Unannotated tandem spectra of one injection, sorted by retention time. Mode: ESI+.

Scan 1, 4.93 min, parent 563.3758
#mass/charge	Int.
563.377	100.0
561.357	56.8
557.508	14.1
518.341	8.0
499.048	12.6
482.798	8.5
417.099	17.1
373.919	20.1
366.917	28.1
349.112	14.6
345.089	9.0
333.192	8.0
326.864	10.1
302.202	20.6
282.300	16.1
257.109	9.5
252.923	22.1
191.983	23.6
141.144	7.5
133.982	11.1

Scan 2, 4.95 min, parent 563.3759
#mass/charge	Int.
563.373	100.0
561.368	55.9
545.356	21.8
520.101	17.7
518.785	22.9
505.341	16.5
487.326	15.9
459.236	8.2
459.164	17.7
436.830	13.5
427.269	14.1
407.485	9.4
407.436	11.8
405.759	7.6
387.134	18.2
365.773	18.8
358.810	18.2
349.254	18.8
341.928	20.0
335.900	17.7
283.955	20.0
273.946	25.9
260.927	11.2
257.975	20.0
213.110	20.0
190.049	8.8
179.112	25.9
124.081	24.7
120.901	21.2
107.905	15.3

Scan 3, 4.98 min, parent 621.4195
#mass/charge	Int.
621.413	100.0
619.308	14.0
580.543	5.5
496.827	17.8
470.868	23.7
468.741	15.7
414.964	8.1
414.789	13.6
379.241	14.0
371.172	23.7
362.776	14.4
315.094	11.0
312.700	3.8
304.924	14.0
302.888	16.1
290.210	16.5
274.998	15.7
227.036	13.1

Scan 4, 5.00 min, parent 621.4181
#mass/charge	Int.
621.421	100.0
619.396	4.6
618.451	3.7
616.513	3.4
609.368	6.9
605.267	5.2
602.499	5.4
585.054	2.7
584.607	4.0
580.749	4.4
569.347	9.4
568.739	3.5
568.530	3.5
559.154	3.5
548.092	6.4
547.622	3.7
542.496	4.2
527.123	5.7
483.507	5.9
480.793	4.6
461.432	7.3
428.875	5.6
403.121	4.4
384.195	3.9
380.191	7.6
353.234	5.9
352.815	3.5
221.175	4.4
206.875	4.0
204.053	6.1
165.053	6.2
161.012	8.6
128.957	4.0
99.097	2.7

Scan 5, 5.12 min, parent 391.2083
#mass/charge	Int.
391.212	71.1
389.205	34.0
318.850	28.9
317.777	29.9
292.166	28.9
291.156	51.6
282.069	18.6
281.118	40.2
261.922	68.0
258.253	11.3
258.169	28.9
258.077	37.1
256.822	39.2
246.077	32.0
242.040	23.7
232.075	52.6
230.897	48.5
230.063	53.6
227.048	40.2
217.030	38.1
216.025	35.1
214.041	39.2
208.162	17.5
197.018	50.5
193.115	51.6
191.181	47.4
186.967	30.9
168.988	45.4
168.949	13.4
166.917	53.6
149.050	14.4
149.023	100.0
134.993	20.6
132.989	40.2
107.992	61.9
107.969	38.1

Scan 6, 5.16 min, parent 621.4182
#mass/charge	Int.
621.419	100.0
619.405	66.0
616.760	21.5
565.133	14.7
559.337	15.7
546.370	13.1
538.799	19.4
528.811	16.7
512.751	19.9
497.418	12.6
492.723	12.6
459.339	21.5
454.727	17.3
448.846	19.4
437.017	16.2
431.815	22.0
431.261	13.6
430.964	16.7
425.293	12.0
411.924	13.1
401.018	12.0
355.174	19.9
325.901	23.0
322.868	16.7
320.879	15.2
316.937	16.2
308.910	15.7
300.844	16.7
282.936	15.2
264.900	29.3
235.099	15.2
226.940	14.1
216.995	13.6
195.104	16.2
175.108	19.4
135.007	32.5

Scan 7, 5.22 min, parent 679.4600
#mass/charge	Int.
679.463	100.0
677.479	2.7
674.468	3.0
672.366	2.3
667.641	5.9
621.429	4.8
619.397	3.6
615.307	7.7
595.013	5.9
574.888	3.4
570.876	3.9
570.320	6.6
561.806	1.6
555.113	5.0
539.811	1.6
537.432	5.3
514.984	8.4
425.116	9.3
416.862	6.0
406.292	6.0
401.209	5.2
394.128	6.8
369.043	8.7
354.953	7.1
349.268	3.2
324.988	12.3
320.875	7.1
273.106	4.8
262.898	5.2
249.214	4.8
177.059	5.5
172.186	10.7
109.099	7.5

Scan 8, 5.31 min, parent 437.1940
#mass/charge	Int.
437.188	74.1
435.242	70.4
415.158	72.2
367.118	75.9
346.184	68.5
345.107	70.4
333.162	90.7
303.102	77.8
238.194	100.0
161.088	74.1
129.967	59.3
112.956	64.8

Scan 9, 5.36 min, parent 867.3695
#mass/charge	Int.
456.169	3.4
455.167	10.5
454.170	28.1
453.169	100.0
438.198	3.4
437.188	5.6
399.907	3.8

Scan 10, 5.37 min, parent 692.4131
#mass/charge	Int.
692.405	10.1
648.142	10.4
635.426	14.8
573.144	14.1
565.148	8.8
550.197	8.1
544.284	8.4
542.818	12.5
539.160	12.5
521.161	14.1
475.128	11.5
472.763	8.1
459.152	9.8
442.917	7.1
439.189	14.1
438.223	10.4
438.195	41.1
437.198	100.0
390.042	8.4
357.207	10.8
328.876	12.1
325.970	18.5
297.897	11.5
288.927	14.5
279.133	11.1
278.144	13.8
277.201	10.1
277.133	62.3
262.106	12.1
251.182	6.4
250.974	14.5
247.944	12.5
221.191	11.8
197.019	13.5
156.138	17.8
152.042	18.2

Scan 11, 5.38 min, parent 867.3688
#mass/charge	Int.
457.090	3.1
456.166	6.9
455.168	19.2
454.172	41.2
453.168	100.0
437.192	7.7
410.415	3.5
385.335	3.5
351.023	3.6
269.207	3.5
214.239	3.1
191.906	3.1

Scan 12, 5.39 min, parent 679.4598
#mass/charge	Int.
679.462	100.0
677.781	4.2
677.739	7.4
677.451	79.9
677.372	10.6
655.077	10.6
629.334	11.1
599.114	18.0
592.187	24.9
575.767	5.8
568.758	13.8
567.904	14.8
563.072	4.8
558.143	19.0
542.817	8.5
516.146	16.9
506.564	15.9
501.778	16.9
494.134	19.0
456.248	18.5
439.201	18.0
438.188	38.6
437.983	26.5
437.195	45.5
421.914	12.7
409.150	15.3
395.177	16.4
362.883	20.6
358.935	15.3
338.946	6.3
310.332	32.8
267.150	23.3
225.925	27.0
207.783	2.6
164.920	16.9
157.087	23.8

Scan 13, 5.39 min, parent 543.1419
#mass/charge	Int.
541.283	19.8
511.117	31.0
489.169	11.2
485.246	37.1
479.834	42.2
462.932	4.3
455.160	25.0
451.372	11.2
442.494	31.0
438.186	43.1
437.187	100.0
433.206	29.3
415.909	26.7
401.955	31.9
383.084	42.2
381.862	15.5
337.047	18.1
313.140	37.9
308.036	30.2
305.853	19.0
298.154	21.6
291.055	37.1
276.939	31.9
241.830	25.0
235.084	17.2
223.107	25.9
177.966	31.9
114.105	38.8

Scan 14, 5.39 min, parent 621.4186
#mass/charge	Int.
621.418	100.0
619.408	29.7
617.131	17.6
606.135	14.3
605.371	35.2
575.394	29.7
574.144	45.0
522.346	34.1
521.146	47.2
496.752	30.8
492.123	41.7
487.806	28.6
486.993	34.1
455.177	41.7
453.158	31.9
438.196	34.1
437.202	50.5
427.850	37.4
424.809	23.1
422.973	27.5
388.052	31.9
368.852	46.1
338.851	29.7
307.122	26.4
290.960	40.6
288.917	30.8
283.144	31.9
259.092	46.1
251.119	38.5
233.034	49.4
216.922	54.9

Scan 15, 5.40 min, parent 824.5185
#mass/charge	Int.
759.356	13.8
756.430	24.4
686.806	28.5
628.107	20.3
618.096	18.7
595.140	26.8
583.857	45.5
544.766	17.9
515.699	30.9
504.792	24.4
498.853	37.4
487.239	30.1
475.145	25.2
456.171	27.6
453.374	10.6
453.158	15.4
439.188	23.6
438.206	23.6
437.197	100.0
422.875	29.3
416.339	20.3
411.480	11.4
411.332	43.9
410.363	27.6
410.332	75.6
397.197	23.6
350.095	23.6
346.978	19.5
344.923	18.7
339.221	26.0
337.146	21.9
267.095	28.5
217.271	17.1
187.136	35.0
159.021	27.6
124.086	51.2

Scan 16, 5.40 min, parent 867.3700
#mass/charge	Int.
824.950	7.4
770.774	7.0
769.338	6.9
731.384	5.9
683.800	6.3
642.227	5.8
587.788	7.2
576.851	6.5
565.105	7.0
535.437	7.2
517.893	8.0
515.079	5.2
461.133	5.6
455.211	4.8
455.165	9.1
454.952	5.2
454.168	29.1
453.164	100.0
438.202	6.7
437.195	12.2
437.072	5.0
385.183	8.2
371.920	7.6
327.923	6.9
327.210	7.4
288.927	9.1
279.209	6.9
278.212	8.2
233.019	7.6
231.814	4.8
157.022	7.6
125.068	7.4
124.022	11.1
115.034	8.7
107.965	6.9
101.866	10.8

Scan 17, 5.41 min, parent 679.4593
#mass/charge	Int.
679.466	56.2
677.447	100.0
664.104	24.8
660.390	24.8
636.821	18.1
621.842	35.2
582.098	29.5
573.958	22.9
499.965	22.9
489.812	40.0
484.751	27.6
474.798	23.8
455.109	49.5
438.388	15.2
438.204	26.7
437.181	98.1
435.305	29.5
435.226	19.0
404.918	24.8
402.846	24.8
378.021	29.5
370.827	25.7
369.873	33.3
325.186	35.2
313.848	41.9
298.044	29.5
293.134	20.9
292.892	30.5
265.195	52.4
263.125	36.2
218.058	38.1
215.050	41.9
213.113	27.6
184.980	35.2
182.087	31.4
126.051	38.1

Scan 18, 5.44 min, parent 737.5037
#mass/charge	Int.
737.509	100.0
734.984	5.5
734.472	10.1
732.262	3.4
653.672	10.4
639.224	7.0
603.052	12.5
589.362	12.5
587.035	12.5
585.575	5.2
584.458	7.6
582.458	4.6
581.848	5.5
566.288	4.0
559.795	16.5
532.301	10.7
516.011	14.1
515.943	9.8
507.748	8.0
466.065	12.2
453.192	7.0
447.945	6.7
447.284	11.6
442.259	3.7
438.192	11.0
402.974	15.9
356.834	5.8
344.875	6.7
324.114	9.2
321.236	9.2
317.771	1.5
313.207	8.0
300.917	14.1
255.233	9.8
135.003	17.7

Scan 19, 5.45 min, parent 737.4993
#mass/charge	Int.
737.503	100.0
735.960	7.5
735.667	5.2
727.486	4.5
722.744	4.9
716.043	4.5
676.056	5.3
611.600	6.5
566.127	6.0
565.112	5.6
562.831	4.6
542.932	5.6
527.046	5.6
517.843	5.6
479.005	6.3
460.825	4.5
448.273	6.0
447.287	5.2
440.252	5.0
437.198	4.5
431.852	9.1
380.052	4.9
343.088	4.5
337.080	5.3
331.207	6.3
325.247	6.2
321.164	5.6
297.144	4.7
280.811	5.5
265.046	7.5
254.921	4.7
253.107	4.6
194.951	5.3
175.110	6.8
165.096	5.2
129.981	5.8

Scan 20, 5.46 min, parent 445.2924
#mass/charge	Int.
445.288	100.0
443.360	36.1
443.318	13.9
440.841	34.3
412.308	39.8
363.235	33.3
317.072	25.9
289.059	30.6
266.824	31.5
255.102	34.3
243.094	35.2
204.967	37.0
202.977	31.5
170.095	27.8
148.031	28.7
133.982	38.0

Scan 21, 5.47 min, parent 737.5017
#mass/charge	Int.
737.502	100.0
734.454	3.4
733.488	3.4
729.123	4.0
681.240	3.6
652.795	3.4
631.082	3.5
616.640	2.9
610.399	3.0
603.412	3.6
592.258	3.0
590.845	2.9
565.127	4.9
561.164	3.1
561.009	3.0
535.532	3.3
530.285	3.9
524.266	2.9
516.321	2.9
492.087	3.5
487.326	3.0
470.980	4.2
438.928	3.9
437.201	3.9
422.228	4.0
385.397	4.2
379.198	3.4
342.899	3.6
315.991	4.5
302.084	4.5
285.143	3.2
264.932	3.4
250.970	3.5
224.064	2.9
140.079	4.8
129.985	4.8

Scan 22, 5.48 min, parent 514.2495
#mass/charge	Int.
500.226	34.2
499.240	27.5
499.207	100.0
498.194	27.5
484.200	68.3
482.242	38.3
482.207	27.5
472.882	30.8
468.197	75.0
467.185	30.8
466.184	29.2
450.196	25.8
443.783	47.5
441.175	27.5
437.200	30.8
429.960	26.7
415.348	35.8
369.195	28.3
367.129	34.2
361.095	32.5
358.916	49.2
356.086	26.7
325.060	33.3
320.896	26.7
296.030	25.8
289.126	27.5
277.094	40.0
276.117	25.8
261.139	37.5
261.099	33.3
259.139	29.2
238.003	33.3
219.040	34.2
184.023	44.2
175.028	34.2
127.074	40.0

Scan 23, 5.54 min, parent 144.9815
#mass/charge	Int.
122.061	29.0
121.965	100.0

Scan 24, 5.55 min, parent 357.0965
#mass/charge	Int.
305.081	35.8
286.082	100.0
285.081	81.1
271.176	45.3
267.059	44.2
266.057	43.2
258.787	53.7
256.073	60.0
224.954	38.9
220.924	43.2
208.032	47.4
207.033	97.9
206.045	44.2
205.777	42.1
205.115	35.8
200.077	60.0
199.085	43.2
191.102	44.2
180.042	70.5
179.032	96.8
175.150	44.2
173.130	35.8
159.121	42.1
154.026	41.1
152.139	49.5
151.038	42.1
147.090	46.3
137.099	69.5
135.118	41.1
135.046	41.1
130.926	62.1
123.042	37.9

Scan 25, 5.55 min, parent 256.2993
#mass/charge	Int.
256.303	100.0
249.120	37.0
243.103	26.0
239.785	22.0
237.083	32.3
221.081	8.7
212.094	27.6
204.107	37.0
184.101	19.7
177.059	36.2
174.976	33.9
172.027	19.7
166.961	29.1
164.984	30.7
151.928	39.4
135.095	45.7

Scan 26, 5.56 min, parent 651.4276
#mass/charge	Int.
651.430	100.0
649.444	7.1
649.383	8.8
638.650	7.4
602.045	11.7
600.825	18.4
599.240	11.0
587.044	18.0
569.185	10.6
566.131	11.3
565.137	10.6
556.249	8.1
553.146	6.4
552.987	6.0
511.265	7.8
499.284	14.1
485.097	13.4
464.884	9.5
441.125	14.1
437.213	9.9
414.040	9.2
410.750	6.4
408.003	12.4
407.292	14.5
405.258	7.1
403.173	8.1
399.242	8.5
396.939	14.1
396.780	12.0
335.011	7.1
293.202	12.4
269.311	14.1
241.236	8.5
235.126	11.3
137.089	12.4
108.099	5.7

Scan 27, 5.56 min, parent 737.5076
#mass/charge	Int.
382.093	3.1
381.080	5.3
380.082	29.2
379.080	100.0
334.043	4.7
333.036	8.4
289.027	22.9
288.024	58.0
241.982	3.1

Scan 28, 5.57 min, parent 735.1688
#mass/charge	Int.
381.083	4.9
380.084	26.2
379.081	100.0
333.039	10.5
289.030	12.1
288.025	72.1
241.985	3.4
216.003	3.3

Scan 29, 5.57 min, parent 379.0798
#mass/charge	Int.
376.066	10.4
359.033	9.7
331.056	9.2
302.770	9.2
294.971	11.6
290.017	9.2
289.059	10.6
288.025	100.0
286.001	9.0
285.930	9.7
283.925	13.4
277.973	9.0
276.971	11.1
276.022	9.0
270.983	9.2
261.034	9.0
260.966	11.8
260.028	13.2
258.964	13.4
256.994	9.4
255.035	9.0
249.070	9.2
243.026	9.2
241.985	21.5
237.013	9.2
232.998	12.5
230.840	9.4
216.004	11.3
214.018	13.0
213.988	37.5
197.021	11.8
193.985	10.1
189.016	11.1
173.993	16.5
161.035	9.9
149.077	11.3

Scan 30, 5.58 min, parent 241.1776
#mass/charge	Int.
232.974	24.5
231.975	24.5
222.982	18.7
220.968	25.8
217.016	18.1
204.995	19.4
203.954	20.6
202.969	31.6
201.008	20.6
192.982	38.7
186.124	30.3
182.988	64.5
179.019	25.2
168.986	9.7
166.992	20.6
164.990	64.5
158.978	21.3
154.127	20.0
149.965	23.2
149.035	21.9
147.980	25.8
146.976	100.0
144.058	27.7
129.000	22.6
118.980	70.9
114.964	28.4
108.958	22.6
108.025	27.1
102.986	32.3
101.932	29.7

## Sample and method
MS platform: maXis
Method: Bruker maXis qTOF, positive ESI, C18 reversed phase LC-MS/MS
Run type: standard
Material: natural product library compound MLS000736760
Title: NIH Natural Products Library
Accession: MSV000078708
